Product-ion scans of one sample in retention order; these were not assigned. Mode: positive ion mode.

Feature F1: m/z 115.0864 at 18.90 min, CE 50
70.0650(100)
115.0860(9)
72.7269(4)
45.8324(4)

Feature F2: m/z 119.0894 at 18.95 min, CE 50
73.0844(100)
97.2299(79)
78.1643(77)
103.0541(76)
44.4710(68)

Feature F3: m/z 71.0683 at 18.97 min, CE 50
71.0684(100)
40.5095(6)

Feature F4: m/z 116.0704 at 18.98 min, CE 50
70.0650(100)
116.0705(20)

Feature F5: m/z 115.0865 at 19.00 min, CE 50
70.0650(100)
115.0863(7)
46.3382(4)

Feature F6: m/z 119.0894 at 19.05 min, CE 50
73.0840(100)
78.7287(86)
97.5494(83)
42.3957(76)
87.3513(76)
95.6608(75)
55.9099(70)

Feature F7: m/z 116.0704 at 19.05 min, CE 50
70.0650(100)
116.0705(19)

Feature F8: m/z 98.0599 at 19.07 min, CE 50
70.0650(100)
98.0598(23)

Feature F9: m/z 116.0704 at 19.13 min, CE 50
70.0650(100)
116.0705(23)

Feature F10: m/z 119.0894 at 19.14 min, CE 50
103.0544(100)
73.0842(75)
70.0204(66)
49.9541(65)
84.0356(55)

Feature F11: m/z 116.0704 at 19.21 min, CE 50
70.0650(100)
116.0705(20)

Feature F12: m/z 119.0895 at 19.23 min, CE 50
55.6535(100)
43.5901(99)
108.1610(97)
45.3114(94)

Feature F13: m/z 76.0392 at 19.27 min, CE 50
76.0394(100)
59.0675(60)

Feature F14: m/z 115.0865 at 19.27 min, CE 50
70.0650(100)
115.0864(8)
100.7679(5)

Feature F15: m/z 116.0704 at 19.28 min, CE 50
70.0650(100)
116.0705(19)

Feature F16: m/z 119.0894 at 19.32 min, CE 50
73.0842(100)
53.2519(88)
51.3499(86)
61.4284(83)
51.7802(79)
47.3429(76)

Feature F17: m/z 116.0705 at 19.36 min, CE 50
70.0650(100)
116.0705(20)

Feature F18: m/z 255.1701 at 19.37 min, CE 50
86.0964(100)
255.1676(76)
177.1492(61)
95.0241(61)
69.0697(58)

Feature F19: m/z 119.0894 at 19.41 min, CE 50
73.0843(100)
43.8691(76)
41.8814(71)
82.4529(71)
49.2485(70)
56.7256(70)
106.2936(64)

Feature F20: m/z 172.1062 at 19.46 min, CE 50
126.1015(100)
93.8562(61)
61.3849(49)
42.1349(49)
72.7798(44)
89.4755(43)
84.4727(42)
139.7411(41)

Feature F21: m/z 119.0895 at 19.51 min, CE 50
103.0546(100)
69.8780(65)
40.0355(64)
78.0995(56)

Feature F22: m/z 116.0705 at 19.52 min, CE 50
70.0650(100)
116.0705(20)

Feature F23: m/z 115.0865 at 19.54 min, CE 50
70.0650(100)
115.0867(8)
83.9555(5)
41.0239(4)
86.1200(4)

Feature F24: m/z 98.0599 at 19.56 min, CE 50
70.0650(100)
98.0597(35)

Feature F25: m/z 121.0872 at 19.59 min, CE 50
121.0842(100)
104.0577(60)
74.0785(35)
103.0544(17)
94.0734(15)

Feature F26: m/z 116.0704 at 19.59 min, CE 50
70.0650(100)
116.0705(21)

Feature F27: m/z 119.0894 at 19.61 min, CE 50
41.3958(100)
62.0048(90)

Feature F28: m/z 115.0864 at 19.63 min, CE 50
70.0650(100)
115.0863(6)
79.9774(5)
83.8777(4)

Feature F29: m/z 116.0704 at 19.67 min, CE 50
70.0650(100)
116.0705(19)

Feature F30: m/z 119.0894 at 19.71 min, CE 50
103.0543(100)
78.6142(68)
113.0288(68)
78.3660(63)

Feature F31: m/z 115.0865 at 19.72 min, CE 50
70.0650(100)
115.0868(10)
67.9551(4)
43.6991(4)

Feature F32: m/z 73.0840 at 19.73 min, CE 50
73.0838(100)
56.0576(91)

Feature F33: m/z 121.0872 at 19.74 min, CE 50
121.0840(100)
104.0578(41)
74.0785(40)
56.0494(16)
103.0544(15)

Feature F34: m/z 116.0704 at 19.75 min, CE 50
70.0650(100)
116.0705(20)

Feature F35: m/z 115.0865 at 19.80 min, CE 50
70.0650(100)
115.0866(6)
44.7067(6)
41.1464(5)
56.5455(5)
95.8148(4)

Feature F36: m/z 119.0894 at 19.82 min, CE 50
103.0539(100)
64.8712(78)
107.8009(77)
73.0843(73)
76.7223(71)
55.2968(69)
91.3705(67)
94.4530(66)
96.7516(65)

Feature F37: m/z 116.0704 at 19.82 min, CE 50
70.0650(100)
116.0706(21)

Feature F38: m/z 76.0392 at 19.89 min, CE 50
59.0677(100)

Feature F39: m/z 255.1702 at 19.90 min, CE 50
228.4177(100)
86.0965(15)
70.0648(13)
55.8243(10)

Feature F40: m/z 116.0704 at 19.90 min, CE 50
70.0650(100)
116.0705(22)

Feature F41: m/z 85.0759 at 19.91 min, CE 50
40.3893(100)

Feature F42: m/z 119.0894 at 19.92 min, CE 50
103.0541(100)
90.1586(87)
68.8850(86)
73.0839(82)
43.0797(78)
76.2905(69)

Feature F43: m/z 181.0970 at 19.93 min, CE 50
70.0652(100)
181.0988(61)
84.0442(51)
153.1376(40)

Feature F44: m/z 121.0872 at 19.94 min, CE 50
121.0843(100)
104.0580(48)
74.0785(39)
56.0495(24)
103.0543(19)
91.8647(13)

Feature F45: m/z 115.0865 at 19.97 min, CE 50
70.0650(100)
115.0867(8)
41.2865(5)
100.2353(4)

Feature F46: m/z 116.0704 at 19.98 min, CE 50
70.0650(100)
116.0705(21)

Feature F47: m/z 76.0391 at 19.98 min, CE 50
45.6709(100)

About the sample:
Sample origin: Escherichia coli
Acquired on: Thermo Orbitrap Exploris 240
Time: 2 h
Treatment: untreated growth control
Strain: clinical isolate
Material: culture supernatant
Sample: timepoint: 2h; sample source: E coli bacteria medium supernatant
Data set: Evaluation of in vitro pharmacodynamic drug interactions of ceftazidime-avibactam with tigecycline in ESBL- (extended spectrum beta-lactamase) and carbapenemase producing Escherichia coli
